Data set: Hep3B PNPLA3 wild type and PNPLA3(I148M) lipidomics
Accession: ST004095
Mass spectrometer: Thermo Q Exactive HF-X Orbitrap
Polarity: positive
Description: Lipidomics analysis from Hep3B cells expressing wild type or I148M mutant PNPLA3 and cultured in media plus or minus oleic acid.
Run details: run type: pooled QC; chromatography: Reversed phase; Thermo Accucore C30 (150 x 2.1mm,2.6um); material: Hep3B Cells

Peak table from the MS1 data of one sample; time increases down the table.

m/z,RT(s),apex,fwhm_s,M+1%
848.7691,1286,6.9e5,9,-
223.2041,1286,6.2e5,5,-
786.5992,1286,5.7e5,9,-
836.8053,1287,3.4e6,5,59
1060.9265,1287,2.7e6,6,83
563.5384,1287,1.4e6,5,40
707.6052,1287,1.2e6,225,55
1027.9114,1287,1.1e6,14,-
717.6127,1287,9.4e5,13,-
565.5663,1287,8.7e5,16,-
593.5497,1288,4.2e6,5,54
1014.8507,1288,1.2e6,5,-
1742.6206,1288,9.9e5,4,-
739.7027,1288,7.3e5,11,-
1330.2209,1288,7.0e5,9,-
922.8429,1288,3.1e6,4,58
565.5186,1288,2.5e6,10,52
887.7466,1288,2.3e6,4,61
1265.1872,1288,1.9e6,4,101
381.3514,1288,1.2e6,4,-
271.1513,1288,9.8e5,12,-
680.6360,1288,6.5e5,8,-
732.5496,1288,6.3e5,11,-
703.5383,1288,5.7e5,12,-
1291.2024,1289,7.4e6,4,98
980.8637,1289,4.3e6,4,73
654.6180,1289,3.7e6,4,43
997.8978,1289,2.2e6,8,-
903.8188,1289,1.7e6,15,-
1318.2220,1289,1.4e6,4,-
1355.2329,1289,8.9e5,3,65
1504.4015,1289,8.3e5,4,-
1022.9092,1289,8.1e5,10,95
1029.8247,1289,5.8e5,5,-
749.6205,1290,5.8e6,5,52
765.5932,1290,1.6e6,5,-
989.8476,1290,1.4e6,12,55
1595.4567,1290,1.1e6,3,-
644.4940,1290,1.0e6,17,-
810.7906,1290,7.7e5,4,-
526.4311,1291,1.8e6,228,-
727.6377,1291,1.6e6,5,-
243.2105,1291,1.6e6,5,-
257.2260,1291,1.3e6,6,-
215.1792,1291,9.5e5,6,-
259.2418,1291,8.6e5,3,-
290.2685,1291,7.5e5,26,-
203.1793,1291,5.9e5,5,-
631.5652,1292,6.7e6,8,51
979.8084,1292,6.5e6,5,51
1000.9230,1292,3.7e6,5,65
657.5928,1292,3.5e6,29,-
968.6280,1292,2.6e6,5,-
999.9075,1292,2.3e6,8,-
1926.7436,1292,1.8e6,5,-
239.7150,1292,1.7e6,5,-
998.9034,1292,1.4e6,12,-
239.7222,1292,1.3e6,4,-
384.3255,1292,1.2e6,21,-
1071.0078,1292,1.2e6,5,-
394.3522,1292,9.1e5,27,-
603.5340,1293,7.9e6,5,36
1690.4676,1293,1.9e6,5,101
959.7355,1293,1.6e6,4,-
239.9729,1293,1.2e6,5,-
540.4469,1293,1.1e6,34,-
239.9659,1293,1.1e6,5,-
679.6335,1293,6.8e5,26,-
684.6112,1294,2.1e6,27,-
282.2788,1294,1.5e6,28,-
556.4415,1294,1.2e6,20,-
663.6388,1294,1.0e6,26,-
352.2455,1294,1.0e6,16,-
208.2979,1294,9.1e5,4,-
637.6232,1294,8.3e5,25,-
969.8845,1294,7.6e5,7,-
924.5964,1295,4.2e6,6,-
665.6545,1295,3.9e6,57,-
941.2409,1295,3.8e6,6,-
578.5221,1295,3.2e6,4,-
942.2608,1295,2.5e6,7,-
233.2115,1295,1.6e6,6,-
512.4156,1295,1.6e6,13,-
233.4622,1295,1.5e6,6,-
233.2184,1295,1.5e6,6,-
702.5354,1295,1.4e6,12,-
205.4074,1295,1.2e6,4,-
628.4993,1295,1.1e6,21,-
703.6538,1295,1.0e6,27,-
672.5256,1295,5.9e5,24,-
770.6809,1296,7.5e6,5,57
953.7930,1296,6.6e6,7,65
974.9091,1296,3.5e6,7,90
925.5866,1296,2.6e6,6,-
1852.6563,1296,2.0e6,4,108
452.3943,1296,1.2e6,13,-
713.6554,1296,9.3e5,19,-
639.5810,1296,1.1e6,26,-
233.4688,1296,9.9e5,5,-
760.5821,1297,1.1e6,9,-
226.9649,1297,9.5e5,5,-
202.5167,1297,9.0e5,4,-
927.7770,1298,6.2e6,6,67
1826.6353,1298,2.2e6,4,114
226.9583,1298,1.1e6,4,-
900.9006,1298,1.1e6,4,-
726.6896,1298,7.5e5,7,-
898.9196,1299,3.5e6,6,-
914.8839,1299,3.3e6,5,68
949.8971,1299,2.4e6,6,-
899.9097,1299,2.4e6,5,-
1800.6198,1299,2.2e6,4,167
226.7076,1299,1.5e6,6,-
584.4730,1299,1.1e6,34,-
226.7142,1299,1.0e6,6,-
686.6574,1299,7.3e5,13,-
577.5186,1300,6.9e6,10,-
703.6255,1300,5.8e6,62,-
906.7636,1300,3.4e6,4,-
967.8791,1300,2.2e6,58,-
666.6006,1300,1.8e6,20,-
1018.9761,1300,1.2e6,4,-
877.8058,1300,9.4e5,9,-
743.6774,1300,7.8e5,5,-
231.0932,1300,6.4e5,5,-
1743.6313,1301,6.8e6,4,156
1036.9249,1301,5.6e6,6,80
901.7625,1301,5.4e6,5,67
873.2367,1301,1.9e6,4,-
888.5272,1301,1.7e6,5,-
551.5030,1302,3.9e6,5,42
922.8741,1302,3.6e6,5,-
758.6807,1303,3.6e6,5,-
680.6337,1303,2.8e6,5,-
1531.4304,1303,1.9e6,4,-
663.6085,1303,1.5e6,5,-
391.2836,1303,1.4e6,4,-
338.3413,1303,1.2e6,27,-
420.3185,1303,1.2e6,11,-
381.3516,1303,1.1e6,5,-
723.5106,1303,1.1e6,35,-
1000.9104,1303,9.3e5,4,-
1990.9692,1304,6.2e6,4,116
746.6574,1304,3.7e6,13,-
1316.2967,1304,3.3e6,4,115
1331.2286,1304,3.1e6,6,98
1300.2606,1304,2.8e6,4,85
759.6724,1304,2.2e6,227,-
1352.2942,1304,1.7e6,8,102
1309.2501,1304,7.1e6,4,92
674.6709,1304,4.8e6,5,-
245.2261,1304,3.1e6,6,-
368.2796,1304,1.5e6,8,-
1028.9159,1304,9.4e5,15,-
261.2573,1305,3.8e6,6,-
285.2572,1305,2.6e6,6,-
386.3775,1305,2.1e6,6,-
219.7604,1305,2.1e6,4,-
235.2418,1305,1.9e6,7,-
219.8720,1305,1.7e6,5,-
219.6490,1305,1.6e6,4,-
231.2105,1305,1.1e6,6,-
241.1948,1305,1.0e6,5,-
247.2418,1306,7.4e6,6,18
229.1949,1306,7.3e6,6,21
233.2262,1306,6.8e6,6,24
273.2574,1306,6.6e6,6,19
203.1793,1306,5.8e6,5,14
219.2106,1306,5.1e6,6,15
201.1636,1306,5.1e6,7,21
217.1949,1306,4.7e6,6,-
313.2885,1306,4.0e6,6,21
299.2730,1306,2.4e6,5,-
207.2105,1306,1.9e6,6,-
221.2261,1306,1.7e6,6,-
219.0954,1306,9.5e5,5,-
329.8027,1306,8.9e5,4,-
330.0538,1306,8.1e5,4,-
329.8120,1306,8.1e5,4,-
371.4339,1307,5.2e6,6,-
367.2850,1307,5.0e6,6,-
651.6066,1307,3.1e6,5,52
218.9776,1307,2.9e6,5,-
214.3783,1307,2.9e6,20,-
205.1948,1307,2.2e6,6,-
327.3041,1307,2.1e6,7,-
219.0892,1307,2.1e6,5,-
218.8662,1307,1.9e6,5,62
255.2103,1307,1.8e6,6,-
1306.3250,1307,1.6e6,4,-
1305.3396,1307,1.5e6,4,-
372.4463,1307,1.5e6,6,-
600.4677,1307,1.3e6,48,-
271.2416,1307,1.2e6,6,-
509.4747,1307,8.0e5,11,-
369.4022,1308,2.2e6,8,-
369.2247,1308,1.9e6,8,-
1324.1796,1309,3.7e6,5,112
673.5880,1309,3.2e6,6,41
724.6598,1309,1.0e6,6,-
